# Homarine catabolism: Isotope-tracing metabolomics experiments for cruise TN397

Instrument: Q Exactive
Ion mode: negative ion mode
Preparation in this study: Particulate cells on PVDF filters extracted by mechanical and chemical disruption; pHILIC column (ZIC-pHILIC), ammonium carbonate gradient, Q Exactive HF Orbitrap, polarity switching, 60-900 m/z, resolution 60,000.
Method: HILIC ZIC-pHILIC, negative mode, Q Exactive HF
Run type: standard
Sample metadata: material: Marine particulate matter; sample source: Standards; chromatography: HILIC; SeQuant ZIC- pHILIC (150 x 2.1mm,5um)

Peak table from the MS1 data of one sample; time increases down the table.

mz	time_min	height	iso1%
61.0015	9.19	2.6e5	-
339.1567	9.19	6.3e4	-
157.0115	9.19	4.8e4	-
391.1552	9.19	4.5e4	-
293.1764	9.19	4.2e4	-
202.0484	9.21	6.7e4	-
61.0431	9.21	4.9e4	-
158.0816	9.23	4.1e4	-
123.0667	9.23	4.0e4	-
122.0349	9.27	2.1e5	-
114.5471	9.27	1.5e5	-
142.0866	9.27	1.3e5	-
117.0548	9.27	8.0e4	-
158.0717	9.27	4.5e4	-
230.1035	9.28	2.6e5	-
186.1132	9.28	1.8e5	-
154.0867	9.28	4.3e4	-
337.9069	9.30	4.3e4	-
174.0668	9.31	5.4e4	-
84.0273	9.31	5.2e4	-
94.0036	9.31	5.0e4	-
210.0785	9.31	4.4e4	-
151.0506	9.31	4.2e4	-
115.0292	9.31	4.0e4	-
214.0809	9.33	7.8e4	-
137.0461	9.33	6.4e4	-
160.0622	9.33	5.6e4	-
201.0778	9.33	4.3e4	-
242.1041	9.33	3.8e4	-
203.0933	9.34	4.9e4	-
116.0344	9.34	4.3e4	-
338.0047	9.36	1.2e5	-
150.0302	9.37	5.0e4	-
165.0188	9.39	1.0e5	-
101.0346	9.39	5.4e4	-
83.0127	9.39	4.3e4	-
191.0571	9.40	5.9e4	-
155.9463	9.40	4.1e4	-
61.0017	9.44	3.5e5	-
165.0413	9.44	8.3e4	-
166.0340	9.44	7.7e4	-
117.0912	9.47	5.3e4	-
239.1402	9.47	4.5e4	-
147.0296	9.47	3.9e4	-
361.0747	9.48	1.3e5	-
61.0270	9.48	8.7e4	-
227.0886	9.48	6.9e4	-
284.2682	9.48	4.0e4	-
209.0906	9.50	7.5e4	-
96.9764	9.51	4.0e5	-
82.9599	9.51	6.0e4	-
157.0116	9.51	4.0e4	-
61.0367	9.53	7.2e4	-
174.0780	9.53	5.4e4	-
154.0615	9.53	3.9e4	-
122.0350	9.54	1.9e5	-
215.0926	9.59	6.5e4	-
94.0036	9.59	4.9e4	-
216.1240	9.60	2.5e5	-
287.0777	9.60	9.2e4	-
83.0127	9.60	7.4e4	-
203.0931	9.60	5.5e4	-
201.1005	9.60	4.7e4	-
210.9316	9.60	4.6e4	-
172.0068	9.60	3.8e4	-
260.1145	9.62	1.3e5	-
227.0813	9.62	4.3e4	-
117.0547	9.62	3.9e4	-
112.0143	9.63	5.1e4	-
61.0017	9.65	1.8e5	-
225.0893	9.66	4.2e4	-
95.9751	9.68	1.4e5	-
214.0807	9.68	6.8e4	-
61.0175	9.69	3.9e5	-
122.0350	9.69	2.2e5	-
183.0672	9.69	5.9e4	-
156.0560	9.71	4.8e4	-
109.5408	9.72	8.9e4	-
61.0359	9.74	1.0e5	-
282.0840	9.74	4.9e4	-
239.1401	9.75	3.9e4	-
129.0913	9.77	1.0e5	-
134.0462	9.77	4.4e4	-
268.0714	9.78	4.0e4	-
61.0102	9.80	5.3e4	-
85.0396	9.81	4.7e4	-
228.0699	9.83	5.2e4	-
113.0598	9.84	9.2e4	-
157.0115	9.84	4.8e4	-
93.0448	9.84	4.2e4	-
158.0717	9.84	4.0e4	-
110.0238	9.86	5.5e4	-
61.0110	9.86	4.7e4	-
134.0464	9.87	7.0e4	-
112.0394	9.87	5.2e4	-
117.0912	9.87	4.2e4	-
151.0618	9.89	3.8e4	-
61.0174	9.92	4.0e5	-
385.1102	9.92	5.9e4	-
156.9432	9.92	3.9e4	-
